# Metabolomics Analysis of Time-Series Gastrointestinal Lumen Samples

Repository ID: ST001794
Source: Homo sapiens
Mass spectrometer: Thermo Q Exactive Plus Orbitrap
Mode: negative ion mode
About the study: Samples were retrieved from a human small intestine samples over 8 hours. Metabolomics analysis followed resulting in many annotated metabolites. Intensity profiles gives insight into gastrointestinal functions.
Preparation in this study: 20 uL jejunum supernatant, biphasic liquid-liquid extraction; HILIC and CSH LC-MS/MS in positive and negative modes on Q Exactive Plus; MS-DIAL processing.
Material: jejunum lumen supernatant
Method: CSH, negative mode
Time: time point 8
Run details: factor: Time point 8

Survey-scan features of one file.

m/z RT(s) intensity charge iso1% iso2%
515.393 258 4.6e6 1 31 5
491.352 258 1.5e6 1 42 29
339.325 265 1.6e8 1 24 3
435.313 265 6.5e6 1 26 66
421.328 265 5.3e6 1 23 4
679.659 265 1.6e6 1 47 10
212.130 265 1.6e6 - - -
513.290 265 1.6e6 1 36 28
407.313 265 1.5e6 1 30 -
417.336 265 3.1e6 1 33 -
212.017 265 1.5e6 - - -
212.128 268 1.4e6 - - -
885.548 273 1.8e6 1 55 18
212.132 273 1.4e6 1 10 -
141.015 279 6.7e6 - - -
141.015 283 6.6e6 - - -
212.019 286 1.5e6 1 10 -
353.341 286 2.1e7 1 24 3
141.015 291 7.5e6 - - -
505.374 292 1.0e7 1 33 8
491.358 292 3.2e6 1 40 7
463.327 292 2.7e6 1 31 -
377.271 292 2.3e6 - - -
141.015 295 8.0e6 - - -
141.015 300 6.7e6 - - -
749.532 306 4.6e7 1 44 12
141.015 307 7.4e6 - - -
505.373 307 5.4e6 - - -
491.358 307 2.2e6 1 34 7
775.595 308 6.4e6 1 48 13
212.017 308 1.6e6 - - -
367.357 308 7.3e7 1 27 4
463.344 308 3.4e6 1 29 69
449.360 308 1.6e6 - - -
212.133 308 1.5e6 - - -
212.129 310 1.6e6 - - -
141.015 315 7.2e6 - - -
141.015 317 7.2e6 - - -
212.131 317 1.5e6 1 10 4
141.015 324 8.2e6 - - -
505.374 325 7.2e6 1 39 7
491.358 325 2.8e6 1 36 9
559.471 325 2.0e6 1 37 8
463.327 325 1.4e6 1 34 4
212.064 327 2.6e6 - - -
212.130 330 1.5e6 - - -
673.503 331 3.5e6 1 50 12
473.398 332 8.8e7 1 35 6
381.372 332 1.2e7 1 27 4
509.375 332 1.2e7 1 35 30
519.404 332 1.0e7 1 32 6
212.017 333 1.6e6 - - -
141.015 333 7.7e6 - - -
212.083 334 2.8e6 - - -
818.590 335 3.3e6 1 51 16
154.946 335 1.7e6 - - -
561.487 340 1.5e6 1 44 -
572.480 340 5.1e6 1 37 30
596.524 340 1.7e6 1 42 10
141.015 341 7.1e6 - - -
212.128 345 1.5e6 - - -
212.131 347 1.5e6 - - -
563.340 350 2.6e6 1 47 14
599.317 350 1.7e6 1 43 38
649.503 351 3.3e6 1 42 10
625.459 351 1.7e6 1 39 32
561.487 352 2.2e6 1 40 11
212.018 352 1.5e6 1 11 -
906.633 353 1.6e6 1 54 20
395.388 355 1.1e7 1 28 -
141.015 357 8.0e6 - - -
651.475 358 6.1e6 1 43 34
649.503 358 3.0e6 1 49 10
491.358 359 1.4e6 1 40 -
212.131 361 1.6e6 1 10 4
610.540 361 3.7e7 1 40 9
141.015 361 9.5e6 - - -
597.528 361 4.0e6 1 24 2
463.327 361 2.2e6 - - -
506.376 361 1.8e6 - - -
551.522 361 1.5e6 1 17 -
675.519 362 4.6e7 1 46 12
586.496 362 1.2e7 1 37 32
596.524 362 9.9e6 - - -
661.503 362 8.7e6 1 42 10
505.374 362 5.0e6 - - -
550.519 362 3.3e6 - - -
377.272 362 2.7e6 1 24 6
613.514 362 1.7e6 - - -
212.018 363 1.6e6 - - -
212.128 367 1.4e6 - - -
212.132 369 1.4e6 - - -
141.015 373 8.6e6 - - -
141.015 375 8.2e6 - - -
212.019 375 1.4e6 - - -
718.538 377 7.3e6 1 42 10
367.243 377 2.6e6 1 20 38
601.459 377 1.6e6 1 35 33
625.503 378 2.0e6 1 39 8
212.016 379 1.5e6 - - -
212.130 381 1.6e6 - - -
701.535 381 2.6e6 1 45 10
546.544 381 2.5e6 1 36 7
653.525 382 3.4e6 - - -
651.519 384 3.7e7 1 44 -
627.474 384 8.5e6 1 39 32
637.503 384 7.9e6 1 43 12
491.358 384 1.4e6 - - -
212.132 388 1.7e6 - - -
677.534 390 2.3e8 1 45 11
663.519 390 3.0e7 1 43 -
281.248 390 4.7e6 1 21 -
279.232 390 3.4e6 1 21 4
169.383 390 2.6e6 2 12 -
506.376 390 1.7e6 - - -
653.490 391 1.7e7 1 39 32
721.542 391 1.4e6 1 46 -
660.519 391 3.4e6 1 40 -
505.374 391 5.4e6 - - -
463.327 392 2.5e6 - - -
141.015 393 1.2e7 - - -
212.018 394 1.7e6 - - -
367.243 395 1.6e6 - - -
423.420 401 2.4e6 1 33 6
651.519 401 1.5e6 1 44 11
665.535 402 6.3e6 1 44 11
641.490 403 2.8e6 - - -
141.015 407 9.5e6 - - -
529.461 411 4.9e7 1 38 7
141.015 411 1.0e7 - - -
565.438 411 3.0e6 1 35 29
658.566 416 2.7e6 1 43 11
627.519 416 1.8e6 1 38 -
491.358 416 1.8e6 1 28 -
127.000 416 1.5e6 - - -
629.490 417 1.1e7 1 43 36
653.534 417 1.4e8 1 43 10
639.519 417 1.9e7 1 46 10
163.383 417 1.5e6 - - -
636.520 418 1.5e6 1 46 -
665.535 421 6.0e7 - - -
281.248 421 3.0e7 1 19 -
667.541 421 6.3e6 1 21 -
170.143 421 1.8e6 - - -
679.550 421 6.8e8 1 46 12
662.535 421 8.3e6 1 46 11
169.887 421 7.3e6 - - -
169.892 421 3.7e6 2 11 -
170.138 421 3.4e6 - - -
679.226 422 2.6e6 1 41 -
212.017 422 1.7e6 - - -
679.215 423 1.6e6 1 43 -
666.538 423 2.7e7 - - -
679.603 423 3.3e6 - - -
723.558 423 1.8e6 - - -
680.484 423 1.7e6 - - -
679.890 423 1.5e6 3 73 -
655.506 425 1.5e7 1 47 34
505.374 425 6.6e6 1 36 9
463.327 425 3.4e6 - - -
377.272 426 3.7e6 1 24 6
141.015 426 1.3e7 - - -
212.129 426 1.6e6 - - -
127.000 426 1.4e6 - - -
491.358 426 1.4e6 1 41 -
705.567 428 1.5e6 1 42 15
527.445 429 2.4e6 1 37 7
141.015 429 1.2e7 - - -
141.015 433 1.1e7 - - -
127.000 433 1.4e6 - - -
127.000 435 1.6e6 - - -
141.015 438 1.2e7 - - -
667.551 438 2.1e6 1 49 11
141.015 440 1.2e7 - - -
693.566 442 1.7e6 1 44 13
127.000 446 1.6e6 - - -
127.000 451 1.7e6 - - -
141.015 454 1.4e7 - - -
127.000 454 1.6e6 - - -
212.019 457 1.6e6 - - -
681.566 458 5.2e7 1 45 12
667.550 458 1.0e7 1 45 12
657.522 458 6.0e6 1 45 34
505.374 458 5.2e6 1 37 -
377.272 458 4.0e6 1 23 -
463.327 458 2.7e6 1 29 7
491.358 458 1.6e6 1 41 5
707.582 459 1.0e7 1 46 12
693.566 459 2.5e6 1 43 14
127.000 459 1.9e6 - - -
141.015 460 1.6e7 - - -
683.538 460 2.0e6 1 61 32
212.132 461 1.6e6 - - -
212.016 463 1.5e6 - - -
212.129 464 1.5e6 - - -
127.000 464 1.7e6 - - -
141.015 466 1.4e7 - - -
127.000 467 1.9e6 - - -
212.130 467 1.5e6 1 11 -
141.015 473 1.5e7 - - -
